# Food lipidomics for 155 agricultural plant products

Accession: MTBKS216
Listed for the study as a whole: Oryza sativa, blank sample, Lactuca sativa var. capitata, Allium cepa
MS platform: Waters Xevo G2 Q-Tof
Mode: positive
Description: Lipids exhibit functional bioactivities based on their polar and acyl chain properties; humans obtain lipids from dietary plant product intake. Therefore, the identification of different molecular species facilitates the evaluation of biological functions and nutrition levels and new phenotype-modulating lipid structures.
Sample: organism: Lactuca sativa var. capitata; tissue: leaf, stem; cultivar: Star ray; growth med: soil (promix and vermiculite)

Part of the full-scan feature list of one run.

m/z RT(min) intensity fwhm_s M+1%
171.147 8.11 5.0e2 3 -
808.738 8.11 1.3e3 4 -
756.554 8.11 5.8e2 2 -
392.297 8.11 5.0e2 4 -
167.038 8.11 4.6e2 5 -
768.659 8.11 3.4e2 5 -
888.057 8.11 3.2e2 4 -
872.574 8.12 1.5e3 5 -
887.570 8.12 3.5e2 3 71
806.755 8.12 8.1e2 3 -
759.569 8.12 7.1e2 3 -
690.490 8.13 1.4e3 3 -
190.959 8.13 7.0e2 2 -
887.779 8.13 6.4e2 1 -
1068.336 8.13 5.2e2 1 -
897.771 8.13 5.2e2 1 -
771.507 8.13 5.1e2 2 -
1023.892 8.13 5.1e2 3 -
956.822 8.13 4.8e2 9 61
1064.910 8.13 3.4e2 2 -
794.712 8.14 9.8e2 1 -
773.521 8.14 7.9e2 3 -
169.134 8.14 5.2e2 4 -
167.033 8.14 3.7e2 8 -
188.960 8.14 8.3e2 3 -
848.783 8.14 6.9e2 6 -
773.545 8.14 5.4e2 5 -
199.174 8.14 5.2e2 1 -
907.516 8.14 4.5e2 6 -
925.812 8.14 3.1e2 3 -
890.043 8.15 1.1e3 5 41
410.387 8.15 5.9e2 3 -
688.495 8.15 5.6e2 4 -
784.573 8.15 5.4e2 5 -
665.630 8.15 4.5e2 1 -
751.392 8.15 4.3e2 2 -
1070.346 8.15 3.8e2 1 -
139.123 8.15 3.8e2 2 -
836.765 8.15 3.4e2 4 -
893.546 8.15 1.1e3 3 -
889.561 8.15 8.5e2 3 -
771.533 8.15 5.3e2 2 -
808.564 8.15 3.7e2 7 -
151.114 8.15 3.6e2 2 -
538.445 8.15 8.1e2 1 -
766.672 8.15 4.3e2 2 -
994.854 8.15 4.3e2 2 -
896.543 8.15 3.4e2 3 -
908.532 8.15 3.2e2 2 -
884.768 8.16 1.2e3 3 49
1023.909 8.16 7.6e2 3 80
1064.931 8.16 4.5e2 3 -
890.548 8.17 1.0e3 5 27
715.516 8.17 4.3e2 4 -
750.890 8.17 3.2e2 2 -
409.387 8.18 1.1e3 6 -
889.545 8.18 8.6e2 4 -
888.799 8.18 8.2e2 6 -
809.737 8.18 5.3e2 6 -
1002.878 8.18 4.5e2 2 -
944.806 8.18 3.1e2 5 -
714.487 8.19 1.1e3 4 -
1003.895 8.19 6.2e2 5 -
697.478 8.19 4.1e2 5 -
1023.869 8.20 1.1e3 7 -
894.704 8.20 8.6e2 7 50
538.435 8.20 8.2e2 3 -
943.829 8.20 7.9e2 6 -
1024.890 8.20 7.1e2 5 -
688.481 8.20 3.9e2 9 -
708.661 8.20 3.6e2 3 -
338.340 8.20 3.3e2 9 -
962.829 8.20 3.2e2 5 -
1022.917 8.21 1.4e3 5 -
988.857 8.21 1.2e3 6 62
714.507 8.21 1.1e3 19 -
848.752 8.21 1.1e3 6 -
943.811 8.21 1.0e3 5 -
886.800 8.21 6.4e2 3 -
876.802 8.21 5.2e2 9 -
713.501 8.21 3.9e2 6 -
929.804 8.21 3.9e2 8 -
279.155 8.21 3.3e2 19 -
409.372 8.21 9.5e2 12 -
691.518 8.21 4.8e2 8 -
796.715 8.21 3.7e2 9 -
895.546 8.21 3.1e2 6 -
886.786 8.22 8.0e2 6 74
894.557 8.22 7.4e2 8 -
601.558 8.22 5.4e2 5 -
892.531 8.22 5.0e2 10 -
767.663 8.22 4.1e2 5 -
959.837 8.22 4.1e2 5 -
183.150 8.22 3.9e2 8 -
942.811 8.23 1.3e3 6 -
691.686 8.23 6.0e2 7 -
780.565 8.23 3.7e2 11 -
708.721 8.24 9.9e2 5 -
692.689 8.24 6.2e2 5 -
673.676 8.24 5.5e2 5 -
